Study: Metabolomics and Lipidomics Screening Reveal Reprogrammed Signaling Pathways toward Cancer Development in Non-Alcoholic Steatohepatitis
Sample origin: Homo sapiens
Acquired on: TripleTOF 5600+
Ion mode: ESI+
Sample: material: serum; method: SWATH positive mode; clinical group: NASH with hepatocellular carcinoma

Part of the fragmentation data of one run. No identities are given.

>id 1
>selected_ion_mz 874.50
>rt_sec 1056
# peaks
[475.220, 11]; [496.335, 9]; [518.319, 21]; [519.320, 4]; [534.295, 100]; [535.297, 32]; [536.294, 13]; [537.298, 4]

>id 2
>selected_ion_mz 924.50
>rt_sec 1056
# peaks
[475.218, 7]; [496.343, 11]; [518.320, 9]; [534.297, 100]; [535.305, 26]; [536.292, 14]; [584.317, 5]; [608.233, 4];
[905.969, 5]; [906.547, 4]; [907.988, 5]; [910.484, 7]; [911.539, 5]; [922.052, 5]

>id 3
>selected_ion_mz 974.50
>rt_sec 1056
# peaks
[475.229, 5]; [478.335, 5]; [496.344, 100]; [497.347, 42]; [498.346, 6]; [518.325, 19]; [534.297, 90]; [535.301, 26];
[536.299, 14]; [599.443, 11]; [614.190, 5]; [616.179, 30]; [617.179, 15]; [959.548, 5]; [962.310, 5]; [964.297, 36];
[965.302, 26]; [966.319, 8]; [967.315, 4]; [967.925, 5]

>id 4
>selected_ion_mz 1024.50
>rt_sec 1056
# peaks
[475.221, 6]; [496.341, 10]; [518.323, 23]; [519.320, 7]; [534.297, 100]; [535.302, 40]; [536.297, 17]; [537.296, 5];
[1002.651, 10]; [1003.159, 10]; [1003.659, 6]; [1013.656, 97]; [1014.657, 47]; [1015.664, 20]; [1016.659, 8]; [1017.688, 7];
[1018.682, 6]

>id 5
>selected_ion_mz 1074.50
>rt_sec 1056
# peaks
[475.221, 5]; [496.338, 21]; [497.342, 8]; [518.316, 11]; [534.293, 100]; [535.298, 30]; [536.299, 11]; [1013.652, 5];
[1029.617, 4]; [1052.599, 5]; [1055.640, 5]; [1056.666, 4]; [1057.528, 6]; [1057.680, 4]; [1063.667, 10]; [1064.623, 4];
[1066.867, 4]; [1071.629, 5]; [1072.691, 6]

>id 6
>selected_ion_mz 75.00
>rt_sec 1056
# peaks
[51.023, 9]; [53.003, 25]; [53.038, 8]; [59.049, 100]; [60.049, 9]; [60.081, 8]; [61.028, 8]; [69.043, 28];
[70.064, 10]; [72.047, 5]; [72.080, 6]

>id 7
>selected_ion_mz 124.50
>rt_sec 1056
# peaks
[58.065, 44]; [59.048, 25]; [59.071, 15]; [65.038, 29]; [67.048, 8]; [73.065, 15]; [77.037, 21]; [78.044, 17];
[79.054, 13]; [91.054, 59]; [103.054, 14]; [104.059, 10]; [109.010, 9]; [114.092, 19]; [115.056, 19]; [117.069, 22];
[118.087, 52]; [119.085, 100]; [120.089, 12]; [121.029, 11]; [121.091, 12]; [122.096, 16]

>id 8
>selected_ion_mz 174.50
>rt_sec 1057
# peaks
[55.056, 16]; [67.056, 17]; [73.065, 25]; [77.039, 28]; [89.065, 16]; [91.056, 19]; [102.093, 17]; [105.073, 22];
[107.085, 16]; [131.088, 18]; [135.043, 73]; [135.097, 28]; [137.096, 16]; [149.024, 65]; [150.030, 27]; [156.082, 30];
[158.100, 19]; [158.154, 100]; [161.100, 22]; [163.039, 25]; [163.125, 19]; [170.097, 29]

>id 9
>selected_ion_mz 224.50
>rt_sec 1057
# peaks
[73.064, 19]; [91.053, 15]; [93.068, 22]; [129.071, 16]; [133.099, 15]; [141.001, 15]; [145.102, 18]; [147.080, 14];
[149.025, 75]; [159.067, 34]; [165.057, 32]; [166.063, 15]; [177.128, 14]; [205.159, 100]; [206.163, 18]; [207.166, 14];
[213.144, 16]; [217.106, 18]; [219.179, 19]; [220.185, 33]; [221.184, 16]; [222.114, 14]

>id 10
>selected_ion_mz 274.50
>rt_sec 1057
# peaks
[149.024, 100]; [150.026, 12]; [205.089, 6]; [249.184, 5]; [253.185, 5]; [256.300, 15]

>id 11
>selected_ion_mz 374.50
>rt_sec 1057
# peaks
[119.084, 7]; [129.056, 5]; [133.081, 4]; [147.079, 100]; [148.083, 33]; [149.023, 25]; [149.089, 10]; [167.035, 5];
[199.925, 5]; [259.166, 5]; [266.991, 6]; [275.254, 14]; [282.281, 6]; [349.136, 12]; [351.209, 9]; [355.067, 9];
[355.211, 9]; [363.158, 6]; [367.187, 29]; [368.183, 5]; [371.117, 14]; [371.232, 7]

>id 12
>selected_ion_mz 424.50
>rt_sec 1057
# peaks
[59.060, 100]; [129.051, 24]; [145.100, 25]; [147.078, 95]; [149.022, 36]; [173.133, 25]; [185.115, 50]; [341.019, 33];
[371.264, 35]; [385.310, 37]; [397.308, 30]; [402.331, 45]; [403.322, 27]; [407.196, 43]; [408.306, 27]; [409.204, 27];
[409.280, 44]; [411.293, 32]; [414.203, 71]; [420.341, 28]; [421.193, 27]; [422.330, 22]

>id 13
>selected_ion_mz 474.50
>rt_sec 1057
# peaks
[86.097, 7]; [104.107, 44]; [105.111, 6]; [125.001, 9]; [166.064, 5]; [184.074, 100]; [185.078, 18]; [258.113, 8];
[313.277, 17]; [314.278, 4]; [419.257, 5]

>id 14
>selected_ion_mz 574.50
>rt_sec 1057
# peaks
[104.107, 11]; [184.075, 16]; [441.103, 14]; [446.171, 15]; [496.339, 100]; [497.336, 31]; [501.228, 9]; [518.318, 27];
[521.244, 13]; [522.251, 9]; [525.249, 13]; [534.292, 15]; [542.189, 34]; [543.188, 10]; [558.297, 10]; [559.197, 29];
[560.204, 28]; [560.316, 26]; [561.206, 10]; [561.326, 12]; [567.164, 10]; [568.325, 13]

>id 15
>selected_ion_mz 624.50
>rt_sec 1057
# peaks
[104.106, 5]; [221.085, 6]; [355.070, 17]; [356.071, 10]; [475.222, 18]; [496.342, 8]; [518.323, 8]; [534.297, 100];
[535.302, 34]; [536.301, 14]; [537.309, 5]; [598.163, 21]; [599.166, 4]; [605.372, 5]; [608.226, 21]; [610.190, 36];
[611.184, 20]; [612.190, 12]; [613.180, 7]; [614.193, 9]; [616.179, 34]; [617.178, 15]

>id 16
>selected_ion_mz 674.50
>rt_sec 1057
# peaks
[104.105, 7]; [147.080, 49]; [148.083, 6]; [184.071, 8]; [349.133, 31]; [350.138, 7]; [475.219, 23]; [534.297, 100];
[535.302, 33]; [536.294, 15]; [584.304, 5]; [616.169, 23]; [617.189, 12]; [653.219, 4]; [654.130, 8]; [655.341, 6];
[657.382, 9]; [662.401, 5]; [663.385, 8]; [666.209, 6]; [668.166, 6]; [669.301, 7]

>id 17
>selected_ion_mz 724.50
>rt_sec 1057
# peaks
[184.073, 39]; [349.136, 9]; [371.117, 15]; [387.092, 80]; [388.093, 24]; [389.094, 11]; [475.216, 14]; [518.314, 11];
[534.293, 100]; [535.296, 30]; [536.293, 11]; [584.301, 8]; [701.362, 10]; [701.549, 25]; [702.558, 9]; [703.575, 30];
[704.575, 9]; [705.576, 8]; [708.438, 8]; [715.401, 9]; [718.433, 10]; [719.241, 8]

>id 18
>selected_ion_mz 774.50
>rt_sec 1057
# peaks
[281.051, 4]; [414.202, 5]; [475.225, 12]; [518.316, 15]; [519.330, 7]; [534.295, 100]; [535.295, 28]; [536.293, 10];
[608.235, 8]; [619.230, 6]; [753.472, 14]; [755.467, 6]; [756.094, 10]; [758.092, 7]; [758.222, 9]; [759.224, 8];
[760.096, 9]; [760.208, 5]; [761.224, 6]; [762.520, 10]; [766.476, 5]; [772.282, 9]

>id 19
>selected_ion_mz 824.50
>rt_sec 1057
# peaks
[104.106, 4]; [475.222, 10]; [496.337, 30]; [497.347, 9]; [518.318, 38]; [519.325, 11]; [534.296, 100]; [535.296, 32];
[536.293, 13]; [537.306, 5]; [802.601, 4]

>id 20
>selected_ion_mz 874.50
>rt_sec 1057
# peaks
[475.218, 9]; [496.340, 7]; [518.321, 22]; [534.296, 100]; [535.299, 31]; [536.302, 10]; [537.299, 5]; [859.422, 4];
[872.530, 5]

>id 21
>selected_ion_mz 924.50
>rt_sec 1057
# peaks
[475.227, 7]; [496.343, 12]; [518.325, 15]; [534.299, 100]; [535.302, 36]; [536.302, 13]; [584.306, 5]; [610.217, 4];
[903.947, 4]; [905.973, 9]; [907.969, 9]; [908.277, 4]; [912.471, 6]

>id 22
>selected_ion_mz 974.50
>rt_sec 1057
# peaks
[184.075, 5]; [475.220, 8]; [478.335, 5]; [496.342, 87]; [497.350, 37]; [498.351, 5]; [518.320, 19]; [519.321, 6];
[534.300, 100]; [535.302, 32]; [536.298, 13]; [599.447, 6]; [614.186, 5]; [616.181, 40]; [617.182, 19]; [963.333, 4];
[963.912, 5]; [964.314, 42]; [965.307, 29]; [966.315, 8]; [967.316, 6]; [967.680, 4]

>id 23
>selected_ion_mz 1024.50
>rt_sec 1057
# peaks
[475.230, 6]; [496.344, 7]; [518.322, 22]; [519.325, 5]; [534.298, 100]; [535.303, 34]; [536.297, 17]; [1002.672, 7];
[1003.159, 9]; [1003.655, 6]; [1013.653, 94]; [1014.667, 43]; [1015.661, 22]; [1016.656, 7]; [1017.683, 10]; [1018.680, 6]

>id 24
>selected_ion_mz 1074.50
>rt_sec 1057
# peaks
[475.217, 5]; [496.338, 17]; [497.339, 5]; [518.321, 12]; [534.294, 100]; [535.297, 30]; [536.288, 17]; [537.297, 6];
[584.318, 8]; [1029.655, 5]; [1055.612, 10]; [1056.289, 5]; [1056.636, 8]; [1060.657, 8]; [1062.516, 5]; [1063.664, 10];
[1064.644, 5]; [1064.714, 5]; [1069.732, 5]; [1071.602, 7]

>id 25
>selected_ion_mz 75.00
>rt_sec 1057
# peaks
[53.003, 5]; [53.038, 7]; [58.878, 5]; [59.050, 100]; [61.039, 7]; [69.044, 22]; [70.066, 9]

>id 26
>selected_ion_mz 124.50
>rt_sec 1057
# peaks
[58.067, 26]; [59.051, 23]; [59.073, 10]; [65.040, 20]; [72.082, 12]; [73.067, 13]; [77.040, 17]; [78.047, 10];
[79.054, 9]; [91.056, 47]; [103.056, 10]; [104.064, 9]; [108.079, 7]; [115.056, 10]; [116.065, 6]; [117.071, 18];
[118.088, 36]; [119.087, 100]; [120.087, 29]; [121.031, 12]; [121.086, 6]; [122.097, 7]

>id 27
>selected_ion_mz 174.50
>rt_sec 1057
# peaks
[57.070, 18]; [73.064, 20]; [91.055, 19]; [93.063, 14]; [102.091, 16]; [105.069, 23]; [107.050, 16]; [107.087, 14];
[121.105, 15]; [128.063, 15]; [130.071, 23]; [133.067, 27]; [135.044, 34]; [135.098, 13]; [149.025, 46]; [150.029, 18];
[158.105, 13]; [158.156, 100]; [161.098, 14]; [163.041, 27]; [163.133, 22]; [170.101, 17]

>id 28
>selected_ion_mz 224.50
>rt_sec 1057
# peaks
[69.071, 14]; [91.056, 26]; [93.072, 37]; [121.103, 14]; [129.067, 21]; [133.105, 15]; [145.104, 20]; [149.025, 100];
[159.068, 26]; [161.097, 16]; [165.059, 20]; [173.082, 14]; [177.059, 17]; [177.128, 22]; [203.137, 14]; [205.159, 100];
[206.165, 19]; [212.152, 15]; [217.115, 14]; [219.176, 15]; [220.183, 31]; [222.114, 18]

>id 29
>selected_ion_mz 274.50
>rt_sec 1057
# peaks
[149.023, 100]; [150.026, 13]; [205.083, 6]; [256.298, 12]

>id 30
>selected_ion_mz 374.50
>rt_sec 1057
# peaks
[107.072, 6]; [119.087, 6]; [129.055, 5]; [147.082, 100]; [148.085, 35]; [149.024, 19]; [149.088, 7]; [167.034, 6];
[275.260, 9]; [276.266, 5]; [296.297, 5]; [335.281, 5]; [349.139, 12]; [351.209, 5]; [355.075, 8]; [355.218, 6];
[363.159, 4]; [367.192, 24]; [368.198, 9]; [371.111, 15]; [371.245, 5]; [372.112, 6]

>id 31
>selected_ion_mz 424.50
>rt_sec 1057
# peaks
[59.060, 85]; [112.894, 29]; [147.080, 100]; [149.025, 38]; [173.118, 36]; [185.117, 55]; [225.121, 28]; [295.106, 28];
[341.023, 36]; [349.138, 39]; [385.305, 36]; [389.273, 33]; [402.331, 54]; [403.208, 36]; [406.263, 37]; [407.185, 52];
[408.195, 33]; [409.296, 29]; [413.267, 35]; [414.197, 54]; [420.353, 32]; [422.326, 31]

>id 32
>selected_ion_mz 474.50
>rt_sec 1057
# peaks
[86.097, 6]; [104.107, 42]; [105.111, 5]; [125.001, 10]; [166.065, 6]; [184.074, 100]; [185.078, 20]; [258.112, 8];
[313.277, 16]; [314.281, 4]; [419.255, 5]

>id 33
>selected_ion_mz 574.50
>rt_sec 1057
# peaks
[104.108, 11]; [184.074, 14]; [441.103, 17]; [459.249, 14]; [496.341, 100]; [497.341, 25]; [518.317, 23]; [521.246, 15];
[525.237, 23]; [534.294, 17]; [542.191, 31]; [543.201, 16]; [551.225, 11]; [559.195, 25]; [560.205, 29]; [560.309, 34];
[561.206, 16]; [561.313, 19]; [562.317, 16]; [563.305, 11]; [567.162, 18]; [568.338, 11]

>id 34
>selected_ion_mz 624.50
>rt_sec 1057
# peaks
[104.109, 5]; [221.084, 5]; [355.072, 18]; [356.071, 10]; [357.070, 5]; [475.224, 13]; [496.341, 6]; [518.326, 5];
[534.297, 100]; [535.298, 27]; [536.306, 15]; [598.156, 18]; [602.287, 5]; [608.226, 15]; [609.240, 5]; [610.187, 38];
[611.180, 21]; [612.183, 15]; [614.184, 7]; [616.181, 31]; [617.185, 16]; [618.174, 5]

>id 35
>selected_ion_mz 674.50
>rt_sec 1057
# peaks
[104.108, 7]; [147.080, 52]; [184.073, 10]; [329.152, 7]; [349.136, 22]; [350.145, 9]; [387.100, 7]; [429.090, 6];
[431.097, 8]; [475.220, 17]; [534.296, 100]; [535.299, 28]; [536.300, 16]; [616.177, 31]; [617.181, 12]; [651.389, 10];
[654.146, 6]; [659.284, 9]; [661.341, 7]; [663.417, 10]; [666.195, 6]; [668.184, 6]

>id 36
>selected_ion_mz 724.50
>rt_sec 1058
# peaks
[147.079, 21]; [184.072, 36]; [349.131, 36]; [371.117, 18]; [387.091, 82]; [388.091, 24]; [389.088, 11]; [475.216, 12];
[518.315, 13]; [534.294, 100]; [535.300, 25]; [701.556, 24]; [702.551, 10]; [703.566, 28]; [704.565, 9]; [705.574, 10];
[709.279, 14]; [710.470, 10]; [712.390, 7]; [713.217, 11]; [715.335, 11]; [715.496, 8]

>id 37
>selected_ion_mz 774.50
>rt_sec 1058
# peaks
[387.090, 5]; [407.187, 10]; [408.194, 5]; [414.196, 6]; [475.221, 16]; [518.320, 13]; [534.292, 100]; [535.299, 32];
[536.293, 13]; [608.226, 5]; [753.481, 12]; [754.484, 7]; [755.499, 5]; [756.093, 6]; [757.364, 6]; [758.094, 8];
[758.218, 14]; [759.223, 13]; [759.382, 5]; [760.253, 7]; [760.437, 6]; [761.251, 6]

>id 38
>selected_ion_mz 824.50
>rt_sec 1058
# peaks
[475.228, 8]; [496.340, 25]; [497.348, 4]; [518.324, 30]; [519.328, 9]; [534.298, 100]; [535.301, 36]; [536.301, 10];
[537.298, 4]

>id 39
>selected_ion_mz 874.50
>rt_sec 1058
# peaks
[475.223, 14]; [496.341, 9]; [497.335, 4]; [518.319, 17]; [519.319, 5]; [521.250, 5]; [534.298, 100]; [535.301, 38];
[536.301, 19]; [537.301, 5]; [851.413, 4]; [855.380, 5]; [862.509, 6]; [870.505, 7]

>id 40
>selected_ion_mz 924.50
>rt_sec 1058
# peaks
[475.219, 6]; [496.340, 9]; [518.315, 16]; [534.296, 100]; [535.301, 25]; [536.302, 13]; [584.307, 6]; [903.519, 7];
[905.951, 5]; [906.930, 5]; [907.944, 8]; [921.482, 5]

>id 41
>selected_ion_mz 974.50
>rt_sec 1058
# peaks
[475.221, 5]; [478.323, 7]; [496.337, 85]; [497.343, 25]; [518.317, 24]; [519.320, 5]; [534.295, 100]; [535.296, 33];
[536.291, 12]; [599.445, 6]; [614.185, 5]; [615.216, 6]; [616.170, 42]; [617.177, 19]; [618.175, 5]; [951.984, 6];
[964.308, 43]; [965.316, 38]; [965.450, 5]; [966.317, 13]; [966.519, 5]; [967.552, 5]

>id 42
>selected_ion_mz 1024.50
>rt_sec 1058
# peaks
[475.220, 6]; [496.337, 11]; [518.320, 20]; [519.320, 5]; [534.293, 100]; [535.299, 30]; [536.295, 15]; [1002.680, 4];
[1003.162, 5]; [1003.684, 4]; [1013.651, 66]; [1014.655, 46]; [1015.646, 17]; [1016.657, 7]; [1017.683, 8]; [1021.626, 5]

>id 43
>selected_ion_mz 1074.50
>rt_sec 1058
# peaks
[475.213, 6]; [496.332, 10]; [518.319, 11]; [534.292, 100]; [535.294, 25]; [536.298, 15]; [584.316, 5]; [1055.629, 8];
[1056.625, 6]; [1057.497, 8]; [1060.510, 5]; [1061.510, 5]; [1063.567, 5]; [1063.663, 8]

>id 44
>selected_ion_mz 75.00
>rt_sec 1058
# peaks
[51.025, 6]; [53.003, 15]; [53.038, 11]; [56.050, 5]; [59.049, 100]; [60.045, 11]; [60.080, 13]; [61.031, 8];
[69.044, 25]; [70.064, 6]; [72.043, 5]

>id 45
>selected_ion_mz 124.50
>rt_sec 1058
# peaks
[51.023, 7]; [58.066, 40]; [59.048, 26]; [59.072, 14]; [65.039, 27]; [72.080, 10]; [73.064, 12]; [77.038, 29];
[78.046, 10]; [79.053, 20]; [91.054, 60]; [92.057, 8]; [93.058, 11]; [103.053, 9]; [104.062, 13]; [114.088, 7];
[115.054, 14]; [117.070, 23]; [118.085, 58]; [119.085, 100]; [120.088, 18]; [121.030, 8]

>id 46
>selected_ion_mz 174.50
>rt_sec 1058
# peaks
[59.050, 16]; [73.066, 22]; [93.064, 17]; [102.093, 14]; [105.070, 19]; [107.050, 16]; [115.053, 16]; [121.028, 21];
[121.097, 20]; [133.066, 20]; [135.046, 37]; [135.107, 29]; [146.081, 16]; [149.024, 65]; [155.105, 15]; [158.099, 20];
[158.153, 100]; [159.082, 15]; [162.115, 15]; [163.039, 24]; [165.091, 15]; [170.095, 15]

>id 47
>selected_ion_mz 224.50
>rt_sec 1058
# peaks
[77.040, 16]; [93.071, 17]; [95.086, 16]; [119.087, 17]; [129.068, 14]; [133.099, 17]; [145.102, 14]; [149.023, 100];
[155.071, 22]; [159.067, 34]; [163.038, 14]; [165.057, 25]; [173.080, 17]; [177.129, 15]; [203.142, 16]; [205.160, 100];
[206.161, 14]; [207.165, 18]; [217.104, 20]; [219.181, 19]; [220.184, 42]; [222.113, 40]

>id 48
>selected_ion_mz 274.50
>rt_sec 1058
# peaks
[121.027, 4]; [149.022, 100]; [150.025, 14]; [205.086, 8]; [249.184, 7]; [253.177, 4]; [256.298, 19]

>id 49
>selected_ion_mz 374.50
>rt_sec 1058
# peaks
[107.072, 6]; [119.085, 6]; [129.054, 5]; [130.087, 4]; [147.080, 100]; [148.084, 39]; [149.023, 17]; [149.089, 5];
[259.161, 7]; [266.993, 5]; [275.255, 12]; [335.274, 5]; [349.134, 13]; [351.210, 6]; [351.313, 5]; [355.067, 5];
[363.161, 8]; [365.289, 6]; [367.187, 19]; [368.187, 6]; [371.114, 13]; [372.122, 4]

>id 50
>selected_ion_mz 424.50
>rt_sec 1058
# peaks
[59.061, 100]; [147.081, 77]; [149.025, 24]; [185.118, 29]; [255.204, 15]; [259.171, 21]; [367.307, 18]; [375.301, 17];
[385.310, 24]; [388.208, 15]; [393.280, 21]; [397.291, 15]; [402.341, 22]; [403.248, 17]; [403.333, 21]; [407.194, 42];
[411.323, 21]; [414.196, 67]; [415.195, 20]; [415.310, 29]; [419.326, 21]; [420.345, 15]

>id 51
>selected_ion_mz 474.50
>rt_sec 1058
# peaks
[86.098, 7]; [104.108, 33]; [105.112, 5]; [125.000, 9]; [166.064, 5]; [184.074, 100]; [185.077, 23]; [258.112, 8];
[313.275, 15]; [314.280, 4]; [419.257, 6]

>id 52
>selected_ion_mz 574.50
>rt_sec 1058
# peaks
[104.108, 12]; [184.074, 20]; [403.150, 13]; [441.104, 20]; [446.177, 13]; [459.254, 9]; [496.340, 100]; [497.347, 29];
[518.323, 32]; [521.245, 11]; [525.239, 21]; [534.302, 21]; [542.196, 25]; [543.198, 12]; [558.305, 9]; [559.208, 18];
[560.206, 31]; [560.315, 42]; [561.207, 13]; [561.310, 23]; [567.170, 16]; [568.337, 16]

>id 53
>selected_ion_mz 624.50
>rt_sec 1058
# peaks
[104.108, 7]; [221.087, 7]; [281.056, 7]; [355.073, 24]; [356.071, 12]; [475.222, 20]; [496.339, 14]; [518.325, 13];
[534.299, 100]; [535.304, 37]; [536.299, 17]; [598.160, 27]; [599.161, 9]; [608.223, 25]; [610.189, 50]; [611.190, 26];
[612.184, 22]; [613.183, 10]; [614.211, 13]; [616.180, 39]; [617.183, 22]; [618.251, 10]

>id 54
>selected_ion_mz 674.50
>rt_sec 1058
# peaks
[104.107, 6]; [147.079, 43]; [148.081, 6]; [184.074, 10]; [329.145, 5]; [341.016, 6]; [349.134, 24]; [350.141, 7];
[429.084, 14]; [475.215, 14]; [518.323, 7]; [534.294, 100]; [535.299, 28]; [536.296, 13]; [584.316, 6]; [616.175, 19];
[617.182, 11]; [651.289, 5]; [654.106, 5]; [655.310, 6]; [664.164, 5]; [666.193, 5]

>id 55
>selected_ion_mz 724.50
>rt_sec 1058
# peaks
[147.080, 33]; [184.073, 33]; [349.134, 42]; [371.112, 23]; [387.090, 100]; [388.090, 26]; [389.090, 13]; [398.229, 11];
[475.220, 17]; [518.327, 16]; [534.296, 82]; [535.300, 17]; [536.300, 13]; [592.247, 10]; [701.567, 21]; [702.558, 15];
[703.567, 21]; [704.581, 20]; [705.413, 8]; [709.394, 9]; [710.417, 9]; [715.255, 13]

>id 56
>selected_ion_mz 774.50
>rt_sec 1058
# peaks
[104.105, 6]; [387.090, 7]; [407.187, 18]; [408.186, 5]; [414.207, 8]; [475.221, 15]; [518.317, 14]; [534.296, 100];
[535.294, 28]; [536.289, 11]; [752.444, 11]; [753.364, 6]; [753.465, 11]; [754.445, 7]; [756.092, 9]; [758.213, 12];
[758.555, 8]; [759.089, 6]; [759.217, 9]; [760.232, 7]; [764.488, 7]; [766.470, 6]

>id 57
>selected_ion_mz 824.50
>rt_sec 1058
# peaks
[475.216, 13]; [496.343, 22]; [497.347, 8]; [518.320, 34]; [519.327, 10]; [534.295, 100]; [535.302, 26]; [536.295, 11];
[815.696, 7]

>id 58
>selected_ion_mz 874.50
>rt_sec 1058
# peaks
[475.226, 11]; [496.336, 7]; [518.319, 15]; [534.298, 100]; [535.300, 26]; [536.299, 13]; [608.243, 4]; [862.548, 4];
[864.567, 4]; [866.597, 4]; [870.519, 6]

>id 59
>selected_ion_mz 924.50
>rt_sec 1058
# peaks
[475.222, 7]; [496.341, 7]; [518.316, 14]; [534.296, 100]; [535.300, 29]; [536.298, 15]; [902.516, 5]; [903.955, 7];
[905.950, 10]; [907.951, 7]; [908.214, 5]; [908.400, 4]; [909.460, 5]; [910.486, 8]; [914.516, 5]

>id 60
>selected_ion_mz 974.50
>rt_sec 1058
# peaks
[104.105, 6]; [184.072, 6]; [475.215, 7]; [478.321, 10]; [496.337, 100]; [497.342, 29]; [498.342, 7]; [518.318, 19];
[519.321, 7]; [534.292, 90]; [535.295, 22]; [536.293, 9]; [599.448, 5]; [614.175, 5]; [616.168, 58]; [617.177, 23];
[618.188, 6]; [962.305, 7]; [964.297, 35]; [965.297, 30]; [965.648, 5]; [966.343, 6]
